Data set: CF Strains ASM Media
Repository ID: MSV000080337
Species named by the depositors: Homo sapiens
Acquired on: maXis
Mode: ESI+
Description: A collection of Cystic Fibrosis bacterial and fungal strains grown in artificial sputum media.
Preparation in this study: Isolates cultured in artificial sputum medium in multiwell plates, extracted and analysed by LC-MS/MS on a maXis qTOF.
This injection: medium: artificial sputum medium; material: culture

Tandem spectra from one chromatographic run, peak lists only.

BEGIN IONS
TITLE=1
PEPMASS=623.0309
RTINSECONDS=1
289.9425 142
393.9722 181
455.9897 267
457.9869 127
475.9893 187
477.9868 385
540.0079 999
541.0104 166
558.0140 329
623.0305 902
END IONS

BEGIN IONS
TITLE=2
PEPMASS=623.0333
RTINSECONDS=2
393.9713 154
413.9795 164
415.9663 134
455.9886 152
475.9907 267
477.9898 328
540.0048 999
541.0060 160
558.0173 266
623.0325 797
END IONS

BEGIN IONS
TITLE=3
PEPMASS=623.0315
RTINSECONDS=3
331.9579 172
393.9710 188
415.9702 191
455.9890 302
475.9991 223
477.9889 408
540.0067 999
558.0158 448
559.0117 148
623.0319 970
END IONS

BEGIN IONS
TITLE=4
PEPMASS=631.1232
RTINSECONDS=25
154.0422 81
159.0323 76
175.0240 999
176.0261 256
193.0370 134
204.0471 91
216.0524 51
END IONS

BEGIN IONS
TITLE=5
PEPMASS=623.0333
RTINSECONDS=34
331.9581 150
393.9693 323
415.9732 189
455.9915 209
475.9939 280
477.9894 538
540.0072 999
541.0118 180
558.0200 411
623.0317 817
END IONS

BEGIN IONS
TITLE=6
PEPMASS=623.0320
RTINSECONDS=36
331.9556 183
353.9564 149
393.9705 142
413.9795 185
415.9745 253
475.9992 231
477.9913 480
540.0081 753
558.0211 308
623.0328 999
END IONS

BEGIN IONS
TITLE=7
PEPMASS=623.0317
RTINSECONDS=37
331.9547 122
351.9601 177
413.9736 123
415.9744 198
455.9889 286
475.9936 190
477.9888 393
540.0046 999
558.0162 243
623.0312 824
END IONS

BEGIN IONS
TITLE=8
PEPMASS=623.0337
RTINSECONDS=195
248.9811 192
373.9662 172
393.9748 201
415.9764 362
477.9882 469
540.0071 999
541.0069 176
558.0128 390
559.0159 172
623.0329 840
END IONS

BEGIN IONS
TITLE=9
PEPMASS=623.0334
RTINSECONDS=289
290.9328 172
331.9594 208
393.9716 342
413.9764 259
455.9852 380
475.9954 253
477.9884 572
540.0085 983
558.0218 209
623.0338 999
END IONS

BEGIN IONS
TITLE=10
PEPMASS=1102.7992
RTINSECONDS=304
498.9529 134
541.9156 149
542.9131 381
543.9100 144
560.8995 580
561.9006 147
562.8940 999
563.8973 168
564.8931 619
565.9050 137
END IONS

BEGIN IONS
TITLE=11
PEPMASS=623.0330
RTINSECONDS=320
291.9394 198
331.9598 165
351.9608 142
353.9616 232
415.9751 195
475.9955 205
477.9951 281
478.0478 189
540.0075 646
623.0325 999
END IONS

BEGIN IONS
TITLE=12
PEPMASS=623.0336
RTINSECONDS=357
311.9495 146
333.9539 125
413.9774 103
415.9723 139
455.9904 135
475.9906 143
477.9854 242
540.0085 563
558.0181 125
623.0328 999
END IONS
